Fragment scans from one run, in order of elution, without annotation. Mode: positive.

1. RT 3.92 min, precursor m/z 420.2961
# Peak m/z  intensity [%]
420.2919  100.0
270.1736  64.1
269.1645  35.1
142.1197  29.3
196.1284  23.9
402.2713  19.8
160.1096  19.6
288.1996  19.3
211.0405  18.8
418.2713  18.5
288.1631  18.2
385.2365  16.8
239.1196  16.6
162.0237  16.3
101.0651  16.0
418.0716  16.0
180.9859  14.1
239.0927  14.1

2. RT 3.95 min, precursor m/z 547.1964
# Peak m/z  intensity [%]
337.1049  100.0
533.2776  16.2
309.1352  15.0
338.0989  14.2
262.1168  12.9
207.0117  11.0
246.1255  10.0
218.1004  9.7
233.0330  9.5
233.0582  9.4
371.2631  9.4
529.2441  9.4
321.9545  9.2
337.9298  9.2
491.3710  9.2
340.1458  9.0
547.1939  9.0
339.1686  8.7

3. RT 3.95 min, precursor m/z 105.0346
# Peak m/z  intensity [%]
105.0341  100.0
105.1116  16.9
105.0007  14.0

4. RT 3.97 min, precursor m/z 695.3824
# Peak m/z  intensity [%]
695.3749  100.0
107.0475  21.8
381.2033  19.2
259.1552  19.1
693.3956  18.9
243.1737  15.6
335.1691  15.2
194.1052  14.1
291.1573  14.1
121.1019  12.9
201.1282  12.5
367.2043  11.4
468.2548  11.1
691.3920  11.0
365.1319  10.4
166.0895  10.2
493.2075  10.2
167.1012  10.1

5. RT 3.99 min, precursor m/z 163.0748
# Peak m/z  intensity [%]
105.0272  100.0
93.2207  50.5

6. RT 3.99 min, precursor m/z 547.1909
# Peak m/z  intensity [%]
337.1074  100.0
338.1177  19.8
337.0420  18.7
233.0742  17.8
283.1140  9.4
207.1092  7.5
288.1528  7.1
151.1212  7.0
494.2371  6.9
349.1360  6.8
325.0894  6.6
529.0318  6.5
531.2405  6.5
232.2271  6.3
112.0785  5.8
133.9612  5.8
143.1008  5.8
349.9176  5.8

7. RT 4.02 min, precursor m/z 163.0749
# Peak m/z  intensity [%]
163.0723  100.0
105.0321  45.3
106.0364  4.5

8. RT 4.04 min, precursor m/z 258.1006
# Peak m/z  intensity [%]
164.0796  100.0
215.0195  69.7
163.0744  56.0
105.0305  46.9
160.9937  40.1
197.0144  35.4
191.0574  26.2
240.1284  14.1
258.1013  13.7
103.0615  13.5
209.0556  12.8
163.0217  11.7
210.0747  11.2
191.0126  11.0
166.1530  10.7
221.1861  10.5
133.0110  10.1
160.9633  10.1

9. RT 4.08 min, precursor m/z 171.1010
# Peak m/z  intensity [%]
171.0995  100.0
135.0807  30.4
153.0888  24.3
97.1067  22.7
99.0397  22.3
111.0773  21.0
101.0189  17.2
150.0052  17.2
111.0507  16.5
125.0929  16.2
107.0842  14.9
131.9873  13.6
99.0083  10.7

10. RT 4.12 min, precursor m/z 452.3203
# Peak m/z  intensity [%]
170.1534  100.0
452.3195  51.1
171.1553  14.0
326.2165  4.1

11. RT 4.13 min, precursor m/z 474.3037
# Peak m/z  intensity [%]
474.3000  100.0
163.0747  25.1
239.1260  20.9
117.0916  4.4
105.0347  2.4
261.1038  2.3
262.1158  1.6
240.1289  1.4
213.1169  1.3
459.2426  0.8
171.1584  0.7
247.0701  0.7
267.0777  0.7
439.2632  0.6
423.2245  0.6
123.1216  0.6
245.1443  0.6
337.0863  0.6

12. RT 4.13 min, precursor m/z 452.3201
# Peak m/z  intensity [%]
170.1545  100.0
452.3205  59.7
171.1553  8.7
326.2207  4.5
133.0843  2.1
172.1593  1.5
125.0574  1.5
229.0802  1.3
177.1114  1.3
228.1335  1.3
251.1197  1.2
351.1792  1.2
333.1344  1.2
419.2397  1.2
214.1768  1.2
227.0845  1.1
213.1437  1.1
319.2422  1.1

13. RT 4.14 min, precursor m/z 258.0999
# Peak m/z  intensity [%]
163.0748  100.0
215.0218  93.2
240.1184  52.1
164.0842  39.6
164.0700  37.1
197.0858  36.7
239.1326  32.4
164.0460  31.7
197.0092  30.6
241.1178  30.6
160.9901  29.9
117.0913  27.0
106.0397  25.2
105.0363  24.1
118.0904  23.4
178.9833  23.4
165.0814  23.0
240.1854  23.0

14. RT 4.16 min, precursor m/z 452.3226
# Peak m/z  intensity [%]
170.1531  100.0
197.0309  32.9
193.1206  32.6
449.2368  31.8
271.1346  31.0
267.1658  29.1
245.0807  28.3
163.0618  25.6
191.0910  24.8
263.1288  23.3
437.3338  23.3
149.0675  22.5
380.1083  22.1
291.2293  21.7
105.0266  20.9
275.0930  20.5
444.1877  19.8
161.0961  18.6

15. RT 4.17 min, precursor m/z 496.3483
# Peak m/z  intensity [%]
170.1535  100.0
496.3471  71.1
261.1118  37.9
171.1587  9.8
261.0805  9.6
259.0956  7.4
370.2215  6.1
337.1024  5.4
462.2945  5.0
185.1206  3.4
267.1961  3.3
214.1120  3.0
215.1252  2.9
464.3141  2.9
101.0628  2.8
165.0853  2.7
341.1577  2.6
89.0603  2.6

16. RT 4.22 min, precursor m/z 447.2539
# Peak m/z  intensity [%]
447.2562  100.0
429.1102  10.7
385.0933  10.6
237.0822  8.5
193.0492  6.3
237.0253  4.6
428.2885  4.3
430.1221  4.1
123.1145  4.1
295.1107  4.1
429.0508  4.1
385.0573  3.9
445.2153  3.8
132.1027  3.7
144.1146  3.5
302.2013  3.5
177.0103  3.4
238.0865  3.4

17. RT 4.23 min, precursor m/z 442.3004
# Peak m/z  intensity [%]
233.0732  100.0
143.1056  72.3
276.1462  42.0
425.2907  40.2
442.2986  36.2
232.0959  33.0
133.0899  32.2
101.0643  30.3
234.0879  29.9
179.1064  29.5
263.1271  29.0
95.0324  26.8
239.1155  26.3
367.2470  25.9
425.2089  25.9
261.1555  24.5
427.2045  24.5
233.0144  24.1

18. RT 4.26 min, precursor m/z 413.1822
# Peak m/z  intensity [%]
149.0595  100.0
235.1272  32.7
149.0120  29.8
178.0962  29.1
175.1141  27.5
393.2054  26.9
193.0775  26.5
194.0802  23.6
111.0817  23.3
247.1104  22.3
325.1342  22.3
395.1874  22.0
105.0350  21.4
203.0910  20.1
130.0773  19.7
203.0737  18.8
95.0735  18.4
236.1302  18.4

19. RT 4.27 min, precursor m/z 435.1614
# Peak m/z  intensity [%]
245.1386  100.0
227.1281  48.4
415.2268  41.7
435.1569  40.5
189.1095  27.6
246.1446  21.6
416.2416  18.0
397.2226  16.4
397.1837  11.4
235.1314  8.6
377.1473  8.6
228.1282  8.1
171.1026  7.5
317.1445  7.1
417.2462  6.8
125.0865  6.7
175.1152  5.3
247.1488  4.8

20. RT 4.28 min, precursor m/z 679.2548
# Peak m/z  intensity [%]
365.1335  100.0
337.1022  52.2
366.1310  20.3
471.2009  17.0
243.0967  9.5
677.3937  7.7
331.1134  7.6
471.1512  7.3
247.1362  7.0
485.0558  6.0
150.0652  5.8
217.1187  5.8
366.0877  5.8
149.0992  5.6
394.1259  5.4
105.0643  5.3
235.0464  5.3
435.2453  5.3

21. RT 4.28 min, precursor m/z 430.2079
# Peak m/z  intensity [%]
245.1368  100.0
227.1274  59.8
415.2335  41.6
189.1082  21.3
397.2079  13.6
125.0995  12.3
171.1085  10.6
235.1268  7.1
107.0891  5.6
231.1148  5.6
225.0965  5.2
342.1715  5.0
150.0729  4.8
428.2400  4.6
118.0888  4.5
160.9979  4.2
83.0361  4.1
99.0470  4.1

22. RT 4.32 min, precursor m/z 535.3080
# Peak m/z  intensity [%]
535.3058  100.0
533.2685  24.8
415.2357  12.0
167.1077  10.2
237.0464  10.2
503.3047  10.2
517.1520  10.2
533.2202  10.0
263.1299  9.8
321.1945  9.8
343.2205  9.7
219.0524  9.5
212.1285  9.3
226.0604  9.3
233.1544  9.3
293.0860  9.2
211.1498  9.0
261.0922  9.0

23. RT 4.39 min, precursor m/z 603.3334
# Peak m/z  intensity [%]
603.3334  100.0
365.1346  53.3
143.1081  35.2
366.1419  21.2
261.1105  17.8
601.3574  13.0
600.3732  9.9
601.3904  9.0
567.3209  7.5
209.1370  7.0
583.2862  6.8
275.1830  6.6
601.2831  6.3
89.0604  6.2
258.1458  6.0
261.1750  6.0
263.1642  6.0
163.0406  5.9

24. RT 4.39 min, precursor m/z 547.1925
# Peak m/z  intensity [%]
337.1060  100.0
338.0978  20.3
233.0608  10.2
327.2054  7.4
365.1398  7.3
545.2657  7.2
245.1368  6.7
291.2184  6.5
163.0419  6.4
261.1036  6.3
339.0853  6.3
391.2188  6.2
283.1703  5.5
338.0571  5.5
298.1320  5.2
103.0432  5.0
371.2787  5.0
355.2610  4.9

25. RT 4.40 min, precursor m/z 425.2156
# Peak m/z  intensity [%]
425.2169  100.0
371.2480  11.5
177.0627  11.1
423.2456  10.1
313.1857  8.8
237.0482  8.7
139.0388  8.6
171.1511  8.6
180.9899  8.6
423.1739  7.7
215.0655  7.4
225.1201  7.2
279.1056  7.1
304.1659  6.7
423.2079  6.4
98.9845  6.3
162.9776  6.3
137.0672  6.0

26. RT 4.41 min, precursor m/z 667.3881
# Peak m/z  intensity [%]
667.3842  100.0
337.1123  28.8
227.1342  11.6
337.0663  11.4
93.0711  8.8
338.1916  8.4
256.7849  8.2
225.1146  8.0
415.2296  7.7
95.0884  7.6
95.0445  7.3
351.2123  7.2
97.0650  7.1
281.0996  6.9
349.1750  6.9
167.1097  6.7
326.1805  6.6
351.1416  6.4

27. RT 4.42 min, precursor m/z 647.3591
# Peak m/z  intensity [%]
337.1042  100.0
143.1083  52.3
335.1814  38.9
98.9853  24.6
209.1055  20.2
91.0516  14.3
165.0347  14.1
273.1281  12.9
169.0860  12.2
257.1833  11.8
495.1776  11.8
578.3333  11.7
307.7173  11.5
161.1324  11.3
141.1246  11.0
349.1000  10.6
425.1246  10.6
279.1542  10.5

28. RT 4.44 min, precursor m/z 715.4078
# Peak m/z  intensity [%]
98.9856  100.0
239.1398  82.5
477.2644  66.2
712.4015  16.0
713.4198  14.4
239.0949  13.8
240.1474  12.9
91.0569  11.5
478.2705  11.5
712.4396  11.3
478.1870  10.8
187.1001  10.0
403.2090  9.2
403.1895  8.8
257.1466  8.6
373.1945  8.6
477.1973  8.4
321.1118  8.2

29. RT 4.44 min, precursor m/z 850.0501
# Peak m/z  intensity [%]
808.0043  100.0
850.0449  36.4
807.9191  25.3
808.9805  14.1
809.0085  13.0
807.8455  12.8
471.9444  11.1
245.1417  10.6
319.9386  10.3
543.9440  10.1
675.9657  9.2
320.9201  8.1
655.9798  7.9
696.0158  7.8
123.0517  7.0
143.0654  6.7
191.1033  6.6
237.1088  6.5

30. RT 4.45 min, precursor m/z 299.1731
# Peak m/z  intensity [%]
98.9871  100.0
239.1407  40.0
270.9367  31.1
225.1877  20.3
125.9676  20.0
258.2359  19.2
252.9211  17.4
163.0368  17.1
275.2700  17.1
116.9986  16.8
155.1013  16.8
281.1700  16.6
163.0746  16.3
163.1449  16.3
234.9150  15.8
245.0921  15.5
266.1888  15.5
263.2070  15.0

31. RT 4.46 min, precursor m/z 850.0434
# Peak m/z  intensity [%]
808.0012  100.0
850.0422  31.7
809.0124  13.7
675.9916  10.0
359.9357  7.1
167.1102  7.0
105.0718  6.8
808.9692  6.4
808.9316  6.2
315.1534  5.7
424.2707  5.5
248.9134  5.3
299.9236  5.3
339.1822  5.0
160.1229  5.0
211.1091  4.9
612.3397  4.9
331.1902  4.8

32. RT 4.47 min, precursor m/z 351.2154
# Peak m/z  intensity [%]
349.1977  100.0
293.1912  51.0
159.0713  50.3
229.0977  50.3
152.0785  49.6
295.1987  47.5
340.1364  43.2
234.1073  39.7
163.0636  39.0
165.0370  35.5
177.1101  35.5
269.0480  35.5
269.1417  34.7
295.1643  34.7
349.2448  31.2
211.1627  29.8
333.2311  29.1
149.0626  27.6

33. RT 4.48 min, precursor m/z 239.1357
# Peak m/z  intensity [%]
98.9841  100.0
163.0744  36.2
105.0345  14.2
116.9959  9.5
106.0303  5.8
178.1211  5.6
117.0569  3.7
125.0970  3.6
116.0704  3.4
117.0845  3.3
164.0796  2.9
85.1021  2.5
203.1720  2.5
203.1455  2.4
223.1373  2.0
221.1889  1.8
99.1067  1.1

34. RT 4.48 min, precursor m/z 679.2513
# Peak m/z  intensity [%]
365.1355  100.0
337.1051  69.7
366.1328  34.4
338.1025  12.2
367.2087  5.1
367.1487  5.0
344.2016  4.4
366.0850  4.4
175.1124  4.3
266.1471  4.3
121.0679  4.2
409.2233  4.0
350.1926  4.0
209.1413  3.9
277.0793  3.8
277.1796  3.8
181.1169  3.6
443.2027  3.6

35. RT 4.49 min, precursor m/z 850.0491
# Peak m/z  intensity [%]
807.9992  100.0
850.0503  35.8
675.9393  19.2
675.9796  15.7
808.9909  11.7
523.9489  11.6
265.1132  10.3
263.1805  9.7
807.8817  9.4
243.1607  9.3
807.8236  9.0
101.0596  8.8
221.1166  8.8
281.1893  8.4
239.1261  7.8
109.0352  7.3
283.1764  7.3
563.9550  7.1

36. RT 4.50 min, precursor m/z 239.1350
# Peak m/z  intensity [%]
98.9854  100.0
163.0748  75.6
105.0332  14.3
164.0758  8.1
239.1335  7.3
117.0820  6.8
178.1025  5.1
125.0958  4.7
116.9944  4.5
83.0721  3.8
85.0649  3.5
98.9191  3.5
183.1068  3.5
197.1166  3.0
109.0982  2.9
149.0641  2.9
104.9971  2.9
99.9843  2.7

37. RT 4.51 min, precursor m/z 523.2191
# Peak m/z  intensity [%]
523.2145  100.0
283.1606  16.6
463.1909  16.6
98.9824  14.2
205.1160  13.0
267.1666  12.8
239.0426  12.3
251.1890  12.3
143.0722  12.1
263.1188  11.9
255.0276  10.9
341.1748  10.9
314.0551  10.7
506.3070  10.4
521.2562  10.4
215.0248  10.1
252.2152  9.7
198.1222  9.6

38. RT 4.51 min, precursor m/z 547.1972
# Peak m/z  intensity [%]
337.1050  100.0
233.0750  47.0
338.1036  33.7
544.3389  13.9
307.1838  10.5
545.3100  9.8
199.0621  9.6
529.3029  8.0
234.0819  7.3
239.0607  7.3
370.1916  6.9
353.7182  6.6
125.0662  6.4
201.1020  6.4
545.2708  6.0
223.0542  5.9
304.1947  5.9
309.1382  5.9

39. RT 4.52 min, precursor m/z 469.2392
# Peak m/z  intensity [%]
469.2416  100.0
261.1149  50.3
451.2410  22.7
233.0782  16.8
467.2282  15.8
223.1096  13.0
189.1149  11.3
253.1757  11.0
153.0584  10.4
181.0860  10.1
256.0710  8.9
370.1439  8.6
179.1025  8.5
309.1747  8.5
210.1324  8.3
297.1582  8.2
287.1858  8.0
342.0953  7.9

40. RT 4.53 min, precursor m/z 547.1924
# Peak m/z  intensity [%]
337.1039  100.0
338.1060  27.2
233.0799  21.2
545.2910  13.7
545.2119  9.1
199.0929  6.8
513.2563  6.3
261.1071  5.9
101.0398  5.7
487.5326  5.3
262.1241  5.2
482.2338  5.2
227.1181  5.1
335.1716  5.1
312.1370  4.9
137.0653  4.9
339.0861  4.9
248.9809  4.6

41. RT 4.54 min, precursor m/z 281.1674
# Peak m/z  intensity [%]
98.9854  100.0
149.1106  27.8
233.1224  22.4
167.0775  21.8
240.0301  21.8
181.1225  21.2
239.1385  19.4
263.1247  18.8
128.0928  17.9
116.9919  17.6
237.1745  16.4
171.0625  16.1
262.1119  15.2
279.2207  14.9
177.0798  14.6
198.0672  14.6
219.0791  13.7
97.0253  13.1

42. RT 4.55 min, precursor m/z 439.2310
# Peak m/z  intensity [%]
225.1884  100.0
201.0833  81.9
289.2128  78.1
201.1195  73.3
423.2508  65.8
243.1919  64.8
255.1781  61.9
419.2784  61.0
227.1341  57.1
193.1164  54.3
153.0892  51.4
326.1361  51.4
427.1147  50.5
437.2022  50.5
437.2503  50.5
177.0861  48.6
274.9760  48.6
131.1218  47.6

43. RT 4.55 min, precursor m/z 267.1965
# Peak m/z  intensity [%]
249.1835  100.0
107.0892  56.4
249.0648  48.5
99.0790  44.6
153.0996  44.6
215.0260  38.6
233.2028  37.6
249.1135  37.6
208.1667  17.8
251.1939  12.9

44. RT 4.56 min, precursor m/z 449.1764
# Peak m/z  intensity [%]
449.1724  100.0
229.0695  38.5
241.1395  34.1
447.3064  29.7
214.1153  28.1
305.2142  24.0
163.0620  23.7
227.0998  23.7
337.0811  23.3
447.1452  22.4
232.9975  20.8
259.1417  20.8
259.1562  20.5
357.1526  20.5
433.2843  20.2
98.9872  19.6
149.0146  19.6
333.0950  19.6

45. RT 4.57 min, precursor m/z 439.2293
# Peak m/z  intensity [%]
439.2310  100.0
251.1238  13.8
437.2140  12.2
157.1252  10.6
253.1057  10.1
275.0615  7.1
233.0777  6.8
157.0963  6.3
147.0706  5.8
91.0498  5.7
177.1117  5.6
206.1537  5.6
176.9767  5.4
372.1381  5.4
165.0876  5.3
285.0576  5.3
252.1313  5.3
159.0818  5.1

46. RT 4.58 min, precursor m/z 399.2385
# Peak m/z  intensity [%]
399.2332  100.0
189.1092  21.4
171.1122  17.0
227.1221  16.6
397.2567  13.8
113.1004  13.0
125.0883  12.3
397.1646  12.3
299.1511  11.9
177.1245  11.5
161.1005  11.3
173.1134  11.2
110.1104  11.0
109.0649  10.8
343.2268  10.8
169.0494  10.4
397.2220  10.4
321.2084  10.0

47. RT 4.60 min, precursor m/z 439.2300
# Peak m/z  intensity [%]
439.2281  100.0
171.0948  8.7
211.0999  8.4
211.0418  5.4
209.0926  5.3
437.2275  5.3
138.0836  5.2
268.1283  5.2
199.1416  5.1
229.1382  5.1
261.1569  5.1
242.1201  5.0
236.2394  4.7
383.2401  4.5
149.0572  4.4
189.1082  4.4
267.1491  4.4
327.0854  4.3

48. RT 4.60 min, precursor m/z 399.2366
# Peak m/z  intensity [%]
399.2369  100.0
189.1154  45.1
227.1277  42.5
397.2257  27.9
273.0669  17.8
109.0999  15.4
163.0712  15.4
309.1879  14.2
211.1312  13.8
397.1364  13.8
228.1311  13.4
313.1466  13.4
397.2676  13.2
383.2378  12.5
381.2217  12.1
379.1515  11.3
191.1104  11.1
179.1529  10.7

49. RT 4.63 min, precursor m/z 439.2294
# Peak m/z  intensity [%]
439.2330  100.0
251.1183  11.6
437.2463  9.4
323.0852  8.0
383.1561  7.6
265.1322  7.4
140.1063  7.3
154.0813  7.2
231.1241  6.5
379.1688  6.2
199.1355  5.7
193.0193  5.6
245.0597  5.6
302.1680  5.4
239.1506  5.3
252.1075  5.2
185.0941  5.1
189.1659  5.1

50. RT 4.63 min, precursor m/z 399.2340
# Peak m/z  intensity [%]
189.1154  100.0
227.1289  90.0
91.0586  67.5
380.2417  60.8
381.2284  60.8
397.2363  60.0
284.0695  58.3
213.0743  55.8
397.2970  54.2
364.1821  52.5
98.9850  51.7
229.1333  51.7
98.1104  46.7
341.1601  45.8
99.0775  45.0
198.1871  45.0
228.1801  45.0
300.2543  44.2

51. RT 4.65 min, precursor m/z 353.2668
# Peak m/z  intensity [%]
353.2632  100.0
351.2116  35.6
351.1497  22.0
137.0844  21.4
351.0794  20.3
290.2186  18.7
316.1904  17.6
335.2210  17.6
212.1169  16.7
122.0511  15.6
169.0846  14.8
282.1364  14.5
313.1165  13.4
149.0918  13.1
209.1115  13.1
233.1606  12.5
277.2293  12.3
149.1393  12.0

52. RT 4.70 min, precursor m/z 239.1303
# Peak m/z  intensity [%]
163.0752  100.0
98.9850  57.2
105.0365  21.0
164.0756  18.2
98.9632  14.4
95.0846  11.4
222.1552  10.9
195.0616  9.6
162.9241  8.0
181.0490  7.3
133.0719  6.8
205.1171  4.8
178.0722  2.7

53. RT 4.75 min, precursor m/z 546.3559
# Peak m/z  intensity [%]
337.1034  100.0
233.0731  18.4
338.1050  16.6
546.3607  16.5
213.1108  11.5
231.1285  10.8
189.1116  8.8
338.0654  6.8
97.1003  6.2
402.1920  5.9
123.0852  5.7
529.2968  5.5
116.0656  5.4
341.0766  5.3
335.2354  5.2
189.0945  5.2
383.2263  5.2
265.1711  5.0

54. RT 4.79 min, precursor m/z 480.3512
# Peak m/z  intensity [%]
198.1841  100.0
480.3521  61.3
199.1901  26.9
200.1713  8.0
162.0700  7.4
477.2869  6.5
357.1396  6.4
165.0901  6.1
200.1365  5.8
294.2128  5.5
133.0869  5.4
195.1009  5.3
89.0574  4.9
241.1763  4.8
231.1477  4.7
233.0821  4.7
283.1561  4.7
278.1316  4.5

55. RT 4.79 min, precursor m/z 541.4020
# Peak m/z  intensity [%]
198.1828  100.0
524.3782  87.3
525.3788  20.7
199.1917  17.9
524.2737  9.8
241.1753  7.8
171.1373  7.3
323.0637  6.1
338.0888  6.1
161.0949  5.7
249.1519  5.6
257.1661  5.6
209.1110  5.2
143.0968  5.0
249.1041  5.0
99.0431  4.9
112.0830  4.8
521.2577  4.6

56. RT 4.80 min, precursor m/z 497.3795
# Peak m/z  intensity [%]
198.1829  100.0
139.0387  44.9
480.3490  42.6
479.3451  40.3
157.1147  36.6
194.1302  36.6
253.1215  36.1
261.1187  36.1
177.1114  35.6
94.0758  35.2
293.1932  34.7
179.1370  31.9
99.0514  31.5
307.1947  31.5
199.1887  31.0
289.1079  31.0
233.0740  27.8
314.0224  27.8

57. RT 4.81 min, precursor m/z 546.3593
# Peak m/z  intensity [%]
337.1002  100.0
546.3568  76.5
338.1116  30.8
233.0740  15.0
415.2241  11.1
133.9725  7.4
335.1131  7.1
315.1773  6.9
335.2725  6.8
170.1586  6.7
246.1295  6.4
194.0575  6.3
147.0741  5.9
179.1462  5.9
369.2290  5.7
543.2189  5.7
309.1796  5.6
339.1094  5.6

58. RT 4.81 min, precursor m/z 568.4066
# Peak m/z  intensity [%]
198.1815  100.0
568.4016  57.5
241.1806  20.7
199.1752  14.4
243.1857  9.8
351.1842  8.9
387.2017  8.1
171.0272  6.5
339.1131  6.5
366.1455  6.4
239.0950  6.3
414.2642  6.3
95.0882  6.1
337.2448  6.1
374.2529  5.7
229.1417  5.6
281.0437  5.6
241.1214  5.5

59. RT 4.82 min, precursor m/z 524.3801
# Peak m/z  intensity [%]
241.1799  100.0
198.1763  76.3
261.1089  39.6
177.1094  35.1
249.1438  31.0
242.1704  29.8
284.1499  29.8
239.1347  26.9
454.2118  26.9
318.1826  26.1
137.1327  25.3
522.3276  25.3
149.0610  24.9
173.1400  24.5
271.1969  24.5
337.0641  24.5
237.0646  24.1
109.0676  22.9

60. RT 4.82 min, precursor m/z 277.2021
# Peak m/z  intensity [%]
97.1015  100.0
107.0845  93.2
171.1471  90.9
95.0896  68.2
177.0872  64.8
260.2269  64.8
237.0318  60.2
261.2343  59.1
249.0639  52.2
259.1692  50.0
123.1076  47.7
206.0796  46.6
217.1250  44.3
170.1125  43.2
259.1262  42.0
261.2109  40.9
187.0348  39.8
151.0933  38.6

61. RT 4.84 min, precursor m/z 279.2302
# Peak m/z  intensity [%]
96.0909  100.0
107.0854  81.7
141.1305  71.2
147.1114  68.3
137.1400  66.3
153.0988  66.3
83.0792  65.4
178.9846  63.5
167.1046  62.5
153.1285  61.5
81.0679  60.6
159.1105  59.6
98.9727  58.7
106.0687  58.7
123.1156  54.8
125.0939  49.0
151.1080  47.1
261.1975  47.1

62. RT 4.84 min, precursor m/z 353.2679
# Peak m/z  intensity [%]
351.2088  100.0
353.2705  87.9
181.1646  56.1
207.1009  54.1
177.0903  53.4
91.0510  52.7
96.0927  52.0
140.0587  49.3
121.1008  45.3
222.0316  44.6
259.2028  44.6
130.0428  43.9
351.2596  43.9
98.9831  43.3
199.1871  42.6
319.2325  41.2
261.1931  40.6
159.0238  37.9

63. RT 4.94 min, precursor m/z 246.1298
# Peak m/z  intensity [%]
171.1378  100.0
233.0605  36.5
183.0779  31.1
145.0843  22.9
171.1019  14.0
221.0828  14.0
173.0667  13.2
207.0487  12.6
189.0787  12.4
199.1714  12.4
231.0540  12.2
163.0324  11.4
139.0568  11.2
189.0502  11.2
173.1144  10.4
173.0220  9.8
187.0257  9.8
206.1210  9.8

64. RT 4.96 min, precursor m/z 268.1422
# Peak m/z  intensity [%]
171.1396  100.0
251.0750  26.2
233.0610  23.1
163.0773  19.1
172.1370  18.6
233.0376  18.1
189.0252  16.7
268.1439  12.6
234.0811  11.2
177.1373  10.8
251.1457  10.1
111.0270  9.9
116.1079  8.6
171.0208  8.6
181.0401  8.6
157.0853  8.5
206.2003  8.5
260.0270  8.5

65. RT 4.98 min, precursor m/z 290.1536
# Peak m/z  intensity [%]
171.1379  100.0
207.0554  68.8
290.1512  56.2
233.0646  35.1
172.1393  33.7
196.0901  33.3
251.0746  31.2
225.1339  28.4
207.1213  26.7
153.0726  25.6
110.1060  21.4
227.0991  21.1
251.0327  20.7
189.0251  19.7
277.1125  17.9
97.0920  17.5
255.1307  17.5
231.0532  17.2

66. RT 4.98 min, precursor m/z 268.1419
# Peak m/z  intensity [%]
171.1388  100.0
121.1097  46.0
249.1804  42.9
126.1058  39.9
233.1766  38.7
171.0707  35.0
110.0629  33.8
251.2037  32.5
210.1468  31.9
221.1732  31.9
209.0338  31.3
237.2117  29.5
265.0726  26.4
225.0448  24.5
172.1405  23.9
221.1366  22.1
225.9988  21.5
251.1802  16.6

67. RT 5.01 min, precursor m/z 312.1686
# Peak m/z  intensity [%]
171.1368  100.0
293.2110  33.1
277.2174  29.0
275.2025  26.2
277.0992  23.0
251.0527  21.9
312.1643  21.9
161.0837  21.7
109.1070  19.6
233.0627  19.4
233.0487  17.8
294.2014  17.0
295.2116  16.3
187.1555  15.7
215.0355  15.7
159.1142  15.5
107.0837  15.1
277.1906  15.1

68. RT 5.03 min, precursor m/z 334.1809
# Peak m/z  intensity [%]
149.0610  100.0
150.0598  37.7
105.0378  37.4
321.1207  34.7
291.2090  34.4
231.0453  25.3
171.1283  23.4
151.0956  22.6
171.1502  22.6
133.0831  22.3
83.0860  21.1
98.9875  21.1
190.1078  21.1
201.1724  21.1
316.1882  20.8
99.0422  20.4
184.0677  20.4
319.2456  20.4

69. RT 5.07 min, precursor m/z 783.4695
# Peak m/z  intensity [%]
783.4746  100.0
781.3198  40.3
353.2354  19.9
451.0976  17.6
171.1427  12.9
721.3211  10.8
353.1853  9.8
721.2966  9.7
780.3643  9.1
279.1757  8.7
661.2821  8.2
510.3272  7.2
425.2233  7.1
781.4865  6.9
781.4202  6.8
168.0791  6.5
141.0406  6.4
310.1436  6.3

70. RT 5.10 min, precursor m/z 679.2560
# Peak m/z  intensity [%]
365.1331  100.0
337.1040  71.7
366.1440  34.9
353.2261  21.6
349.1926  17.8
677.4113  11.4
338.1041  11.1
369.0867  8.1
335.2056  7.6
677.3027  7.1
350.2037  6.8
367.1910  6.6
677.3528  6.2
367.1367  6.1
184.0765  5.2
229.0755  5.1
329.2313  5.1
351.2187  5.0

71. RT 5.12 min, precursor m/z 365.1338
# Peak m/z  intensity [%]
365.1306  100.0
363.2122  4.3
145.1074  3.9
165.0899  3.5
319.1918  3.5
349.1581  3.4
179.1460  3.3
333.1797  3.3
127.1115  3.1
291.1527  3.0
195.1042  2.9
173.1087  2.8
252.2021  2.7
268.0752  2.5
363.1665  2.5
171.1338  2.4
253.1425  2.4
183.1077  2.3

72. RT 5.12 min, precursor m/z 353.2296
# Peak m/z  intensity [%]
353.2264  100.0
237.1082  61.2
251.1311  30.0
351.2181  22.5
238.1135  16.8
237.0535  14.4
113.0987  12.4
150.1357  12.2
351.1758  10.9
149.0913  10.8
337.1634  10.1
193.1194  9.6
117.0547  9.3
193.0920  9.3
149.0518  9.1
189.1112  9.0
215.1157  9.0
239.1168  9.0

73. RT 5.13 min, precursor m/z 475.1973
# Peak m/z  intensity [%]
117.0902  100.0
149.0196  66.3
163.0731  66.3
473.1673  45.8
193.0748  45.0
385.0764  43.4
223.0921  36.1
105.0423  34.1
149.0664  34.1
193.0903  30.9
163.0971  30.5
105.0700  30.1
362.1614  28.5
455.3069  28.1
149.0521  27.7
233.0707  26.5
457.1982  25.3
228.1374  24.9

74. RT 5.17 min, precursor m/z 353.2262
# Peak m/z  intensity [%]
351.2089  100.0
151.1045  56.8
351.1362  51.7
237.1073  45.2
351.1750  39.7
238.0872  37.7
335.1858  35.2
205.1268  34.7
274.0540  31.1
164.0764  28.6
280.1293  28.1
291.1700  26.1
318.1944  26.1
336.3141  26.1
91.0569  25.6
233.2258  25.1
259.0760  25.1
307.1286  24.6

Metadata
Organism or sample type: Homo sapiens
Instrument: maXis
Treatment: decomposition of donor body outdoors
Clinical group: deceased
Method: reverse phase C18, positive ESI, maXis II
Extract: 80% methanol
Material: skin swab
Project: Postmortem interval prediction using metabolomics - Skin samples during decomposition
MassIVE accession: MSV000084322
